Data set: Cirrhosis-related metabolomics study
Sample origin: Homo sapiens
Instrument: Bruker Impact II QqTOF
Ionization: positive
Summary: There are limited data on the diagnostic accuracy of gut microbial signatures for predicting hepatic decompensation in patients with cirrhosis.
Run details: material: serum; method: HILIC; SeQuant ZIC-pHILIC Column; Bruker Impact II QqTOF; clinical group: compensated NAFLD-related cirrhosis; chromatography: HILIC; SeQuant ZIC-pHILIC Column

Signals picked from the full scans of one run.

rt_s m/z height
244 864.806 1.1e3
244 711.829 1.1e3
244 782.748 1.0e3
244 748.024 8.8e2
247 809.564 2.3e3
247 800.760 2.0e3
247 785.952 2.0e3
247 801.159 1.9e3
247 281.160 1.9e3
247 782.949 1.8e3
247 836.184 1.8e3
247 844.589 1.7e3
247 783.348 1.7e3
247 818.770 1.7e3
247 804.159 1.6e3
247 788.953 1.6e3
247 731.341 1.6e3
247 817.973 1.6e3
247 833.378 1.5e3
247 716.304 1.5e3
247 871.007 1.5e3
247 850.994 1.4e3
247 694.485 1.4e3
247 862.002 1.4e3
247 859.796 1.3e3
247 701.992 1.3e3
247 823.771 1.3e3
247 723.675 1.2e3
247 772.139 1.2e3
247 814.971 1.2e3
247 682.482 1.2e3
247 885.614 1.1e3
247 883.009 9.9e2
247 724.337 9.9e2
250 797.957 2.3e3
250 818.372 2.2e3
250 760.328 2.0e3
250 812.965 1.9e3
250 847.789 1.8e3
250 771.938 1.7e3
250 786.747 1.7e3
250 835.783 1.7e3
250 885.815 1.6e3
250 228.069 1.5e3
250 856.595 1.5e3
250 844.789 1.5e3
250 859.197 1.4e3
250 777.939 1.4e3
250 862.398 1.4e3
250 723.506 1.3e3
250 867.807 1.3e3
250 853.194 1.3e3
250 838.390 1.3e3
250 874.007 1.2e3
250 941.652 1.2e3
250 766.333 1.2e3
250 897.624 1.2e3
250 952.661 9.5e2
250 938.152 9.1e2
253 812.566 2.2e3
253 809.762 2.0e3
253 818.172 2.0e3
253 765.934 1.9e3
253 806.763 1.8e3
253 760.130 1.8e3
253 829.978 1.8e3
253 806.362 1.7e3
253 838.584 1.7e3
253 757.528 1.7e3
253 230.085 1.6e3
253 841.987 1.6e3
253 809.965 1.6e3
253 743.517 1.5e3
253 868.603 1.4e3
253 748.188 1.4e3
253 829.781 1.4e3
253 859.597 1.4e3
253 867.607 1.3e3
253 813.164 1.3e3
253 865.200 1.3e3
253 852.992 1.3e3
253 855.997 1.3e3
253 670.469 1.2e3
253 754.726 1.2e3
253 809.166 1.2e3
253 891.615 1.2e3
253 775.135 1.2e3
253 750.724 1.1e3
253 689.651 9.5e2
253 787.547 8.6e2
256 821.373 2.6e3
256 149.072 2.6e3
256 794.957 2.3e3
256 835.981 2.3e3
256 432.311 2.3e3
256 774.741 2.2e3
256 824.175 2.2e3
256 800.959 2.1e3
256 789.151 2.0e3
256 812.767 2.0e3
